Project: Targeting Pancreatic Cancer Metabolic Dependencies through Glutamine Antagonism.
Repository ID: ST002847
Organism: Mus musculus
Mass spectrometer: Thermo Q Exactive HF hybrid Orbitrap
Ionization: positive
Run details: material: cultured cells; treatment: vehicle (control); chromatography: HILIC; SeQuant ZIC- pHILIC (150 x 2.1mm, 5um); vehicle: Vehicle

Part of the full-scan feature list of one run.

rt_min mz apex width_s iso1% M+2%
10.91 121.9343 6.4e5 9 - -
10.91 78.0498 5.2e5 6 - -
10.91 78.0273 3.7e5 6 - -
10.94 515.2110 1.7e6 6 18 -
10.94 389.1780 1.2e6 8 16 -
10.94 343.1633 1.1e6 10 - -
10.94 132.1036 1.1e6 6 19 -
10.94 469.1964 7.0e5 8 19 -
10.94 537.1928 6.7e5 8 30 -
10.94 121.9116 5.5e5 10 - -
10.94 121.9558 4.9e5 8 - -
10.94 405.2077 3.6e5 17 - -
10.94 491.1779 2.8e5 9 - -
10.94 132.0606 2.4e5 12 - -
10.94 78.0251 2.4e5 6 - -
10.94 78.0481 2.4e5 15 - -
10.96 280.0913 7.9e6 9 6 -
10.96 132.0490 1.5e6 10 6 -
10.96 102.1280 8.0e5 13 - -
10.96 296.0651 7.6e5 9 - -
10.96 121.9330 5.7e5 6 - -
10.96 132.0216 5.4e5 9 - -
10.96 78.0375 4.3e5 9 - -
10.96 78.0258 4.1e5 8 - -
10.96 131.7178 3.9e5 14 - -
10.96 78.0491 3.9e5 8 - -
10.96 487.7368 3.0e5 12 - -
10.96 263.1449 2.9e5 8 - -
10.96 258.2618 2.7e5 17 - -
10.99 132.0767 4.5e8 14 5 -
10.99 74.0607 4.3e6 17 3 -
10.99 114.0663 2.3e6 12 - -
11.02 120.0656 2.2e7 16 3 -
11.02 133.0737 4.7e6 12 4 -
11.02 102.0553 4.6e6 16 3 -
11.02 132.1042 9.5e5 12 37 -
11.02 107.0656 6.9e5 14 - -
11.02 121.9570 3.8e5 20 - -
11.02 78.0268 3.8e5 17 - -
11.04 165.0878 3.9e7 20 - -
11.04 156.0766 2.1e7 22 4 -
11.04 118.0793 9.5e6 18 - -
11.04 125.0760 4.0e6 12 - -
11.04 164.0846 1.1e6 26 - -
11.04 78.0678 7.3e5 12 - -
11.04 132.1318 5.1e5 11 - -
11.04 121.9371 4.4e5 5 - -
11.04 121.9583 3.9e5 5 - -
11.04 164.0908 3.9e5 19 - -
11.04 78.0277 3.7e5 10 - -
11.04 78.0504 3.6e5 8 - -
11.04 78.0395 2.6e5 10 - -
11.06 110.0715 6.1e6 20 4 -
11.06 132.1044 1.6e6 8 22 -
11.06 132.0501 9.0e5 5 - -
11.06 348.0692 5.3e5 17 - -
11.06 121.9136 4.0e5 8 - -
11.06 78.0387 3.0e5 5 - -
11.08 89.0684 4.3e5 20 - -
11.08 121.9355 4.2e5 16 - -
11.08 187.0697 4.1e5 25 - -
11.10 132.1035 7.4e5 5 11 -
11.10 664.1137 3.2e5 17 - -
11.10 123.0554 3.1e5 22 - -
11.12 129.0659 7.2e6 12 3 -
11.12 83.0610 8.7e5 14 - -
11.12 332.5608 2.6e5 17 31 -
11.16 90.0555 1.4e7 18 3 -
11.18 94.0625 3.4e6 12 - -
11.26 90.0918 4.9e5 23 - -
11.31 203.0525 4.8e5 10 5 -
11.35 234.0767 4.7e6 17 4 2
11.35 250.0506 7.0e5 13 5 -
11.35 335.0939 3.0e5 12 12 -
11.39 146.0924 3.6e5 11 - -
11.42 110.0273 6.4e5 12 - -
11.42 169.0583 2.8e5 12 - -
11.47 149.0232 5.0e5 16 7 -
11.51 330.0724 7.0e6 23 7 3
11.51 85.0483 2.9e5 14 - -
11.53 308.0906 5.5e7 15 11 4
11.53 147.0763 3.2e7 14 5 -
11.53 130.0499 3.2e7 14 6 -
11.53 179.0483 1.2e6 14 3 3
11.53 519.1775 9.5e5 15 17 6
11.53 346.0460 6.0e5 23 10 8
11.53 101.0713 5.8e5 14 - -
11.53 171.0764 4.3e5 13 - -
11.53 233.0587 4.0e5 14 9 -
11.53 309.0895 3.2e5 15 - -
11.53 615.1724 2.7e5 13 27 -
11.53 162.0218 2.4e5 14 - -
11.63 213.0980 3.8e6 21 - -
11.63 214.0905 2.3e6 218 - -
11.65 126.0220 4.2e6 14 1 2
11.69 90.0555 6.0e6 12 3 -
11.76 133.0608 2.6e6 13 2 -
11.76 155.0426 1.1e6 11 2 -
11.79 87.0558 2.5e5 11 - -
11.81 104.0710 2.9e6 14 3 -
11.81 86.0606 7.8e5 8 3 -
11.81 87.0446 7.7e5 12 3 -
11.81 118.0864 2.4e5 12 - -
11.86 84.0450 8.8e6 13 4 -
11.86 102.0553 2.9e6 13 2 -
11.86 149.0574 1.7e6 12 3 3
11.86 131.0469 4.1e5 12 - -
11.86 107.0657 3.2e5 12 - -
11.88 148.0603 4.7e7 13 6 1
11.88 154.0741 7.6e6 12 - -
11.88 213.0980 3.9e6 12 - -
11.88 136.0636 2.5e6 12 - -
11.88 89.0554 1.7e6 12 - -
11.88 153.0771 9.7e5 11 - -
11.88 85.0420 3.3e5 12 - -
11.88 192.0241 3.0e5 13 - -
11.90 329.1922 9.7e5 15 11 -
11.90 250.0504 4.7e5 24 - -
11.94 184.1178 3.7e5 12 - -
12.01 206.0551 3.0e6 21 3 -
12.01 184.0268 4.0e5 10 - -
12.01 222.0289 2.9e5 14 - -
12.03 367.1386 3.4e6 17 8 1
12.03 395.1601 1.4e6 23 10 3
12.03 184.0274 4.4e5 14 - -
12.03 427.1046 3.2e5 14 12 -
12.05 76.0400 1.8e6 13 - -
12.09 118.0613 5.4e6 13 2 -
12.09 79.0437 3.2e5 12 - -
12.11 213.0980 3.3e6 13 - -
12.11 139.0552 1.1e6 12 - -
12.11 184.1187 5.3e5 13 14 -
12.11 238.0445 2.5e5 13 - -
12.11 263.0537 2.4e5 36 26 -
12.13 184.0732 1.6e8 32 6 1
12.13 134.0447 2.7e6 12 2 -
12.13 216.0629 8.1e5 13 - -
12.13 185.0704 3.4e5 30 - -
12.16 86.0970 7.5e5 34 - -
12.16 92.0469 3.1e5 15 - -
12.18 262.0503 7.8e6 43 - -
12.18 124.9999 1.0e6 28 - -
12.18 88.0398 8.8e5 14 - -
12.20 106.0502 4.3e6 13 2 -
12.20 560.0772 9.1e5 15 17 6
12.22 83.0610 2.5e5 17 - -
12.25 110.0572 1.8e6 13 - -
12.27 309.1283 3.3e5 15 13 -
12.29 184.0281 5.3e5 28 - -
12.31 176.1029 4.8e5 11 - -
12.31 489.1128 4.3e5 11 12 -
12.33 159.0764 4.2e5 13 - -
12.35 213.0980 3.3e6 17 - -
12.35 399.1436 1.8e6 18 11 3
12.35 271.1029 2.8e5 15 15 -
12.39 246.1556 3.5e5 14 11 -
12.41 284.0521 2.4e5 18 12 -
12.50 245.1129 2.5e6 14 7 -
12.52 212.0438 2.4e6 12 2 -
12.52 138.0549 2.8e5 16 - -
12.55 213.0981 3.4e6 9 - -
12.55 204.0866 5.1e5 16 - -
12.55 260.0526 4.0e5 12 6 -
12.57 608.0868 4.0e5 17 16 -
12.61 112.0508 5.8e5 25 - -
12.61 428.0355 3.7e5 21 - -
12.63 196.0395 1.5e6 14 2 3
12.63 146.0270 6.1e5 14 6 -
12.63 150.0341 4.7e5 13 - -
12.63 324.0581 2.9e5 14 - -
12.66 192.0324 1.6e6 16 4 3
12.70 140.0107 2.5e5 14 - -
12.72 98.9846 1.7e6 14 - -
12.72 192.9872 5.0e5 12 - -
12.72 276.1186 3.5e5 14 - -
12.72 171.0053 3.3e5 12 - -
12.72 176.9615 2.8e5 14 - -
12.77 214.9687 2.8e5 17 - -
12.81 231.0974 1.2e6 14 6 -
12.92 234.0769 2.8e6 25 5 3
12.92 253.0081 9.4e5 17 3 -
12.92 262.1506 3.5e5 13 6 -
12.92 330.0723 3.5e5 22 - -
12.99 106.0866 2.6e5 24 - -
13.01 250.0507 5.4e5 19 5 4
13.10 97.0289 4.7e5 19 4 -
13.17 357.0552 2.8e6 12 7 1
13.19 335.0733 1.2e7 14 9 1
13.28 213.0980 3.3e6 29 - -
13.33 109.0287 9.7e5 15 3 -
13.44 336.8932 2.4e5 20 - -
13.48 98.9846 7.0e5 24 - -
13.48 256.9274 3.1e5 28 - -
13.48 214.0983 2.7e5 97 - -
13.51 243.0262 1.1e6 12 3 -
13.51 283.0184 4.7e5 28 5 -
13.51 261.0366 2.7e5 13 - -
13.55 219.0051 3.4e5 13 5 -
13.57 203.0526 3.5e5 14 - -
13.74 213.0980 3.1e6 24 - -
13.81 405.0087 1.0e6 14 6 2
14.00 176.9614 3.1e5 82 - -
14.09 233.9146 3.0e5 155 - -
14.11 180.0446 3.4e5 13 - -
14.11 176.0376 3.2e5 13 4 -
14.13 213.0980 2.8e6 13 - -
14.18 127.0391 1.4e6 16 4 -
14.18 225.0156 1.0e6 14 5 -
14.18 98.9846 8.9e5 16 - -
14.18 243.0262 5.4e5 14 4 -
14.20 283.0186 1.8e6 17 4 1
14.20 207.0053 6.0e5 13 - -
14.20 261.0366 4.3e5 16 - -
14.24 427.0939 3.2e5 14 12 -
14.26 277.1027 1.3e6 12 8 -
14.33 242.6417 5.1e5 17 - -
14.48 142.9480 3.6e5 25 - -
14.63 104.1265 3.1e5 5 - -
14.78 105.1043 4.7e5 11 5 -
14.82 104.1073 1.6e8 24 7 -
14.85 105.1043 5.6e5 13 6 -
14.87 104.0879 7.4e5 6 6 -
14.87 307.5840 4.4e5 14 - -
14.89 613.1578 4.5e6 14 19 5
14.89 635.1390 5.5e5 17 25 10
14.91 213.0980 2.8e6 32 - -
14.91 307.0825 2.7e6 14 - -
14.91 234.0766 1.4e6 60 5 3
14.91 104.1265 6.2e5 6 - -
14.93 104.0881 5.6e5 6 - -
14.99 104.0884 4.3e5 10 - -
15.02 104.1268 3.4e5 9 - -
15.14 188.1153 1.3e6 13 - -
15.34 213.0979 2.4e6 10 - -
15.41 235.9126 2.7e5 160 - -
15.44 74.0971 1.2e6 105 3 -
15.44 176.9614 5.0e5 21 - -
15.50 142.9385 5.3e5 24 - -
16.03 215.0157 3.6e5 37 5 -
16.18 90.0919 3.7e5 60 3 -
16.25 203.1501 3.2e6 22 7 -
16.25 213.0980 1.5e6 19 - -
16.25 142.9480 4.9e5 218 - -
16.56 104.0710 2.4e5 226 - -
16.74 341.0025 2.8e5 27 5 -
16.90 213.0980 1.6e6 17 - -
17.08 189.1596 4.1e5 19 6 -
17.50 86.0970 2.0e7 37 0 -
17.57 87.1002 1.3e6 36 2 -
17.86 115.0868 3.6e5 26 3 -
17.90 116.0708 1.4e6 31 - -
17.90 133.0972 1.4e6 30 - -
17.90 213.0981 1.2e6 21 - -
17.97 213.0980 1.3e6 5 - -
18.08 213.0980 1.4e6 5 - -
18.08 189.1345 4.2e5 20 5 -
18.15 246.1809 1.1e6 22 7 -
18.19 213.0980 1.3e6 8 - -
18.26 123.0554 3.7e5 43 - -
18.28 161.1284 2.4e5 29 - -
18.87 234.0767 3.8e6 189 - -
18.87 213.0980 1.4e6 22 - -
18.87 250.0506 1.1e6 122 5 -
19.08 213.0980 1.5e6 11 - -
19.19 213.0979 1.7e6 7 - -
19.26 84.0813 1.6e6 27 5 -
19.29 169.0946 5.2e5 23 - -
19.31 147.1126 6.8e6 27 6 -
19.31 130.0862 4.3e6 27 5 -
19.31 90.0951 1.5e6 27 - -
19.31 358.1996 5.2e5 21 9 3
19.31 191.0765 2.7e5 25 5 -
19.33 155.1268 5.9e6 27 - -
19.33 137.1033 3.3e6 27 - -
19.33 213.0980 1.8e6 10 - -
19.37 366.2138 3.8e5 21 6 -
19.39 177.1088 4.0e5 23 - -
19.98 213.0979 1.4e6 8 - -
20.23 386.2053 3.2e5 25 13 -
20.25 175.1187 3.0e7 34 7 -
20.25 130.0974 2.4e5 33 - -
20.27 184.1301 4.3e5 30 - -
20.27 176.1160 3.6e5 32 - -
20.27 197.1006 2.8e5 24 7 -
20.29 185.1270 3.3e7 36 0 -
20.29 213.0980 1.5e6 30 - -
20.29 184.1239 1.4e6 33 - -
20.29 207.1090 2.7e5 25 - -
20.29 158.0923 2.6e5 30 6 -
20.31 396.2137 3.5e5 28 6 -
21.05 213.0980 1.4e6 16 - -
21.37 213.0980 1.3e6 26 - -
21.82 213.0980 1.4e6 15 - -
22.08 213.0980 1.4e6 15 - -
22.24 213.0980 1.4e6 10 - -
22.35 213.0980 1.3e6 8 - -
22.60 213.0980 1.4e6 7 - -
22.65 250.0506 1.0e6 208 5 -
22.69 213.0980 1.4e6 10 - -
22.88 213.0979 1.4e6 14 - -
23.24 213.0980 1.4e6 19 - -
23.75 213.0980 1.3e6 16 - -
23.77 144.9276 2.4e5 173 - -
23.84 164.9299 3.2e5 294 - -
24.54 234.0768 3.5e6 282 - -
24.54 166.9748 1.0e6 49 - -
24.57 256.0583 2.6e5 45 - -
24.60 128.9797 7.2e5 11 - -
24.64 128.9794 7.3e5 11 - -
24.64 121.9527 3.3e5 12 - -
24.64 121.9734 2.9e5 26 - -
24.67 121.9288 3.4e5 20 - -
24.67 121.9523 3.3e5 15 - -
24.70 128.9806 1.0e6 15 - -
24.70 128.9001 3.0e5 19 - -
24.73 402.8813 4.5e6 26 - -
24.73 508.8451 1.8e6 20 6 -
24.73 570.8452 1.5e6 20 6 3
24.73 654.8271 1.0e6 20 9 4
24.73 380.8984 6.9e5 26 - -
24.73 128.9264 6.2e5 18 - -
24.73 716.8270 6.1e5 18 11 -
24.73 499.8262 4.3e5 16 - -
24.73 605.7897 4.0e5 18 - -
24.73 906.7745 3.3e5 20 - -
24.73 121.9278 3.1e5 12 - -
24.73 665.8184 2.9e5 12 - -
24.73 742.7542 2.7e5 16 - -
24.73 539.8444 2.4e5 16 - -
24.73 623.8267 2.4e5 12 - -
24.73 711.7542 2.4e5 16 - -
24.77 128.9535 2.5e8 31 1 1
24.77 234.9173 6.0e7 28 2 1
24.77 274.9096 5.7e7 27 2 1
24.77 340.8813 3.0e7 26 2 1
24.77 380.8736 2.0e7 24 2 1
24.77 446.8452 1.2e7 21 3 2
24.77 208.9381 7.2e6 30 - -
24.77 486.8375 6.9e6 20 4 1
24.77 318.8994 6.4e6 27 2 2
24.77 314.9019 5.7e6 26 2 -
24.77 552.8089 4.9e6 18 5 2
24.77 424.8630 4.5e6 22 5 3
24.77 212.0325 2.6e6 44 - -
24.77 420.8656 2.1e6 22 4 2
24.77 658.7723 2.0e6 18 7 -
24.77 296.9174 2.0e6 27 3 -
24.77 592.8011 2.0e6 20 8 9
24.77 354.8942 1.9e6 24 - -
24.77 486.8629 1.9e6 24 7 3
24.77 252.9277 1.6e6 27 - -
24.77 530.8269 1.5e6 20 5 5
24.77 592.8268 1.3e6 18 8 -
24.77 464.8813 1.0e6 26 6 -
24.77 614.8089 9.9e5 16 10 5
24.77 636.7905 9.4e5 18 8 -
24.77 632.8453 9.1e5 20 8 -
24.77 358.8913 8.5e5 21 - -
24.77 676.8094 8.4e5 20 13 -
24.77 548.8631 7.4e5 24 10 -
24.77 698.7650 7.4e5 20 - -
24.77 764.7361 7.3e5 16 10 4
24.77 698.7911 6.8e5 18 7 -
24.77 541.8168 5.2e5 16 - -
24.77 212.9354 4.9e5 26 - -
24.77 738.8094 4.8e5 19 10 -
24.77 252.0246 4.1e5 40 - -
24.77 720.7724 3.8e5 18 10 -
24.77 800.8088 3.7e5 20 19 -
24.77 804.7549 3.2e5 16 - -
24.77 581.8358 2.9e5 16 - -
24.77 413.8590 2.8e5 18 - -
24.77 884.7919 2.7e5 20 - -
24.77 643.8363 2.5e5 14 - -
24.77 435.8543 2.5e5 18 - -
24.77 870.7002 2.5e5 15 - -
24.77 561.8266 2.4e5 14 - -
24.77 612.8351 2.4e5 16 - -
24.80 168.9457 2.2e7 31 1 1
24.80 526.8815 4.7e5 24 11 -
24.80 822.7908 4.1e5 20 - -
24.80 466.8407 4.0e5 18 - -
24.80 121.9507 3.8e5 16 - -
24.80 760.7913 3.6e5 16 10 -
24.80 526.8295 3.6e5 16 - -
24.80 625.7859 3.5e5 16 - -
24.80 78.0600 2.9e5 8 - -
24.80 782.7730 2.9e5 18 - -
24.80 78.0369 2.7e5 19 - -
24.80 519.8365 2.5e5 16 - -
24.86 78.0372 3.0e5 14 - -
24.86 129.0064 3.0e5 26 - -
24.89 128.9791 5.4e5 12 - -
24.89 121.9493 2.8e5 7 - -
24.91 128.9267 9.3e5 11 - -
24.94 121.9294 2.4e5 11 - -
24.96 121.9513 3.2e5 8 - -
24.96 128.9004 2.5e5 11 - -
24.98 128.9803 6.8e5 4 - -
25.00 296.0505 2.7e5 45 8 -
